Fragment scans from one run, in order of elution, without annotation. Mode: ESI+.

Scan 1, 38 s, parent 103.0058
58.0664, 999; 60.0835, 117; 60.9850, 301; 62.9903, 264; 63.9990, 126; 74.9244, 277; 76.9372, 89

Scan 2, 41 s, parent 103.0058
55.9337, 164; 58.0666, 999; 59.0667, 268; 60.0810, 199; 60.9853, 469; 61.0111, 107; 62.9936, 107; 63.9993, 97; 74.9216, 199; 75.9305, 98

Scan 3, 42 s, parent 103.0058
55.9826, 720; 57.0128, 238; 58.0686, 164; 63.0360, 278; 74.9729, 487; 74.9843, 451; 100.9924, 999

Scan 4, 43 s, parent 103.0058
51.0212, 191; 58.0641, 999; 58.9962, 109; 59.0664, 94; 60.9862, 108; 61.9810, 59; 63.9953, 122; 74.9200, 296; 75.0307, 51; 78.9484, 64

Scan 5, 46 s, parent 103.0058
56.0473, 179; 58.0643, 999; 58.9325, 96; 59.0660, 156; 60.0711, 174; 60.9839, 62; 61.0077, 75; 63.9947, 66; 66.0443, 99; 74.9196, 277; 77.0356, 64

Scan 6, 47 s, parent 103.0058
55.9315, 175; 56.0475, 128; 58.0658, 999; 59.0714, 292; 60.0788, 129; 62.9904, 185; 74.9196, 185; 75.9263, 59; 77.0391, 33

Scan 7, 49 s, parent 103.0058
51.0218, 497; 55.9380, 100; 57.0574, 132; 58.0651, 999; 59.0683, 155; 60.9865, 37; 63.9957, 68; 71.0739, 65; 74.9214, 173; 76.9331, 77

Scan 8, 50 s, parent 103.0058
50.0136, 102; 55.9353, 281; 58.0649, 999; 60.0796, 37; 60.9849, 99; 61.0829, 178; 62.9884, 67; 63.9972, 590; 74.9175, 43; 75.9261, 57; 87.9257, 59

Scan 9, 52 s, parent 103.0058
50.0134, 61; 51.0216, 92; 55.9344, 222; 56.9662, 118; 57.9358, 38; 58.0651, 999; 60.0827, 76; 60.9832, 50; 61.0830, 143; 64.9974, 76; 74.9212, 296; 77.0365, 100

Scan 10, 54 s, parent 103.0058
51.0211, 440; 58.0648, 999; 60.9868, 246; 74.9208, 507

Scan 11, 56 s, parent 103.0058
51.0101, 121; 51.0221, 226; 58.0650, 999; 60.0770, 59; 60.9836, 204; 62.9905, 81; 64.0012, 41; 74.9206, 520; 77.0357, 146; 87.9800, 130; 88.9352, 58

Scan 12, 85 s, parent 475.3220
58.0695, 144; 86.0327, 71; 96.0285, 45; 112.0831, 68; 138.0563, 64; 156.0605, 31; 183.0819, 36; 184.0567, 15; 185.0645, 83; 239.0070, 34; 260.9684, 14; 262.9792, 54; 263.9943, 45; 267.9873, 81; 278.1034, 51; 282.9845, 47; 290.9933, 34; 297.9565, 56; 320.1577, 37; 328.9379, 42; 332.9331, 17; 337.0323, 23; 361.0546, 18; 396.9739, 36; 398.9919, 37; 403.1493, 28; 407.0024, 42; 475.3268, 999

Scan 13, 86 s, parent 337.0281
57.0455, 498; 97.0782, 31; 129.0547, 33; 130.0648, 75; 131.0727, 154; 131.0935, 32; 156.0691, 78; 157.0758, 32; 158.0843, 999; 159.0865, 47; 184.0634, 753; 185.0641, 54; 207.9722, 53; 209.9747, 39; 219.9763, 45; 235.9700, 37; 237.0013, 104; 237.9651, 39; 237.9812, 32; 238.9981, 109; 239.9996, 59; 244.9718, 56; 246.9715, 45; 262.9850, 70; 264.9748, 59; 278.0068, 42

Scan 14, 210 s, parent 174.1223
55.0197, 63; 56.9441, 44; 57.9215, 46; 58.0650, 999; 59.0711, 151; 60.0791, 202; 67.0415, 45; 69.0332, 103; 71.0627, 284; 73.0602, 146; 86.0627, 111; 87.0425, 48; 146.9294, 97

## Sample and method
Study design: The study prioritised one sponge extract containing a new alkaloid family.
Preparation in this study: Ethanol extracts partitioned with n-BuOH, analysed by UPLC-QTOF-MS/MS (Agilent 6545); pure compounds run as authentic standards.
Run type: standard
Method: UPLC-QTOF MS/MS, Agilent 6545
Project: Marine Specimens Lab
